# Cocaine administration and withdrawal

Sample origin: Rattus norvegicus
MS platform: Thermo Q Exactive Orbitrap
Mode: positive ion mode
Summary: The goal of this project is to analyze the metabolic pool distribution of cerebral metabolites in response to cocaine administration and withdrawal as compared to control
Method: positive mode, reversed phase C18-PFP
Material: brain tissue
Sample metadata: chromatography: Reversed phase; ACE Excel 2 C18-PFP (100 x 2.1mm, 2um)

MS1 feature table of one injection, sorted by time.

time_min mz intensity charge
2.85 575.3 2.9e4 -
2.86 890.5 1.1e5 -
2.86 595.0 8.1e4 -
2.86 475.2 5.4e4 -
2.86 281.3 5.1e4 -
2.86 633.1 4.7e4 -
2.86 657.5 3.5e4 -
2.86 649.4 3.2e4 -
2.86 251.2 2.8e4 -
2.87 508.3 1.2e5 -
2.87 651.5 1.1e5 -
2.87 445.1 1.1e5 1
2.87 717.5 1.1e5 -
2.87 636.1 6.8e4 1
2.87 623.5 6.2e4 -
2.87 829.7 5.5e4 1
2.87 983.7 3.1e4 -
2.87 305.3 2.9e4 -
2.87 236.1 1.2e5 -
2.87 658.0 7.2e4 -
2.87 359.3 5.3e4 -
2.87 314.2 5.0e4 -
2.87 538.1 4.1e4 -
2.87 650.2 3.8e4 -
2.87 973.5 3.4e4 -
2.87 437.7 3.4e4 -
2.88 654.6 1.4e5 -
2.88 822.5 9.2e4 -
2.88 547.1 9.2e4 -
2.88 500.9 6.1e4 -
2.88 595.9 5.7e4 -
2.88 760.2 5.5e4 -
2.88 152.2 5.4e4 -
2.88 887.5 3.5e4 -
2.88 397.3 3.2e4 -
2.88 716.6 2.9e4 -
2.89 570.6 1.4e5 -
2.89 760.5 8.8e4 -
2.89 605.8 8.3e4 -
2.89 842.5 6.6e4 -
2.89 730.5 4.6e4 -
2.89 796.7 4.5e4 -
2.89 499.6 3.8e4 -
2.89 663.5 3.3e4 -
2.89 824.3 3.2e4 -
2.89 602.0 3.0e4 -
2.89 811.3 1.3e5 -
2.89 665.7 1.3e5 1
2.89 667.1 1.2e5 -
2.89 669.3 1.1e5 -
2.89 645.8 5.9e4 1
2.89 456.7 5.0e4 -
2.89 693.6 4.1e4 -
2.89 658.5 3.9e4 -
2.89 508.9 3.6e4 -
2.89 607.8 3.3e4 -
2.89 633.7 3.3e4 -
2.89 695.8 3.3e4 -
2.89 715.3 3.1e4 -
2.89 631.3 2.9e4 -
2.89 537.3 2.8e4 -
2.90 669.7 1.4e5 -
2.90 624.9 1.2e5 1
2.90 567.4 6.6e4 -
2.90 529.1 6.0e4 1
2.90 585.2 5.2e4 -
2.90 980.2 4.5e4 -
2.90 888.9 4.4e4 -
2.90 837.9 4.3e4 -
2.90 834.1 4.3e4 -
2.90 945.6 4.1e4 -
2.90 695.2 3.8e4 -
2.90 996.3 3.5e4 -
2.90 761.1 3.2e4 -
2.90 525.6 2.8e4 -
2.90 721.3 2.8e4 -
2.91 624.3 1.1e5 -
2.91 468.5 1.1e5 -
2.91 654.3 1.1e5 -
2.91 596.6 9.2e4 -
2.91 823.7 5.9e4 -
2.91 809.8 5.0e4 -
2.91 829.1 4.2e4 -
2.91 678.5 3.4e4 -
2.91 676.4 1.0e5 1
2.91 858.9 8.1e4 -
2.91 768.8 7.2e4 -
2.91 832.2 6.0e4 -
2.91 935.8 5.7e4 1
2.91 834.6 5.3e4 -
2.91 998.0 5.1e4 -
2.91 664.1 4.7e4 -
2.91 615.2 4.4e4 -
2.91 825.1 4.4e4 -
2.91 645.4 3.7e4 -
2.91 861.8 3.6e4 -
2.91 828.3 3.2e4 -
2.91 494.2 3.2e4 -
2.92 490.5 1.1e5 1
2.92 486.8 9.6e4 -
2.92 488.0 9.1e4 -
2.92 936.3 7.1e4 -
2.92 275.4 5.7e4 -
2.92 926.5 5.6e4 1
2.92 373.2 5.5e4 -
2.92 961.6 4.1e4 -
2.92 940.4 4.1e4 -
2.92 691.8 3.9e4 -
2.92 680.7 3.8e4 -
2.92 768.2 3.7e4 -
2.92 372.1 3.4e4 -
2.92 751.1 3.3e4 -
2.92 379.8 3.0e4 -
2.93 972.3 1.3e5 -
2.93 441.8 1.3e5 1
2.93 866.1 1.2e5 1
2.93 95.7 1.0e5 -
2.93 918.6 9.4e4 1
2.93 300.3 5.7e4 -
2.93 899.2 5.5e4 -
2.93 785.7 5.4e4 -
2.93 865.3 4.5e4 -
2.93 997.4 4.2e4 1
2.93 236.1 4.0e4 -
2.93 853.4 3.8e4 -
2.93 920.9 3.1e4 -
2.93 682.4 3.0e4 -
2.93 412.9 2.9e4 -
2.93 690.0 7.8e4 1
2.93 875.8 7.3e4 -
2.93 727.0 7.0e4 -
2.93 755.6 6.6e4 -
2.93 865.0 6.4e4 -
2.93 656.7 6.1e4 -
2.93 953.4 5.4e4 -
2.93 952.1 5.3e4 -
2.93 529.6 5.3e4 -
2.93 831.2 5.3e4 -
2.93 908.1 5.0e4 -
2.93 644.8 4.8e4 -
2.93 833.5 4.3e4 -
2.93 903.0 4.1e4 -
2.93 696.2 4.0e4 -
2.93 659.5 3.9e4 -
2.93 977.2 3.9e4 -
2.93 824.6 3.7e4 -
2.93 453.9 3.3e4 -
2.93 802.3 3.1e4 -
2.94 567.0 1.1e5 -
2.94 748.1 7.4e4 -
2.94 142.2 6.6e4 -
2.94 587.9 5.7e4 -
2.94 996.9 4.8e4 -
2.94 804.0 3.7e4 -
2.94 772.4 3.4e4 1
2.94 794.7 3.0e4 -
2.94 989.4 2.9e4 1
2.95 876.8 1.4e5 -
2.95 704.2 8.7e4 -
2.95 621.1 8.2e4 -
2.95 879.2 7.9e4 1
2.95 233.1 7.4e4 -
2.95 712.6 5.8e4 -
2.95 714.9 5.7e4 1
2.95 663.4 5.4e4 -
2.95 250.1 5.2e4 -
2.95 831.8 5.1e4 1
2.95 934.0 4.7e4 -
2.95 706.0 4.1e4 -
2.95 837.1 3.8e4 -
2.95 897.3 3.8e4 1
2.95 665.4 3.7e4 -
2.95 700.5 3.6e4 -
2.95 740.1 3.5e4 -
2.95 775.4 3.3e4 -
2.95 415.2 3.2e4 -
2.95 915.4 3.1e4 -
2.95 721.8 3.1e4 -
2.95 752.5 9.5e4 1
2.95 713.2 8.4e4 -
2.95 704.5 7.0e4 -
2.95 686.7 6.3e4 -
2.95 605.4 5.6e4 -
2.95 893.9 5.5e4 -
2.95 680.0 4.4e4 -
2.95 930.0 4.3e4 1
2.95 783.5 4.3e4 -
2.95 985.4 4.2e4 -
2.95 883.7 3.9e4 -
2.95 902.3 3.8e4 -
2.95 929.0 3.5e4 -
2.95 707.0 3.5e4 -
2.95 735.9 2.8e4 -
2.96 917.6 8.9e4 -
2.96 817.4 7.7e4 -
2.96 588.4 6.3e4 -
2.96 500.2 4.5e4 -
2.96 210.1 4.2e4 -
2.96 633.3 4.1e4 -
2.96 623.3 3.8e4 -
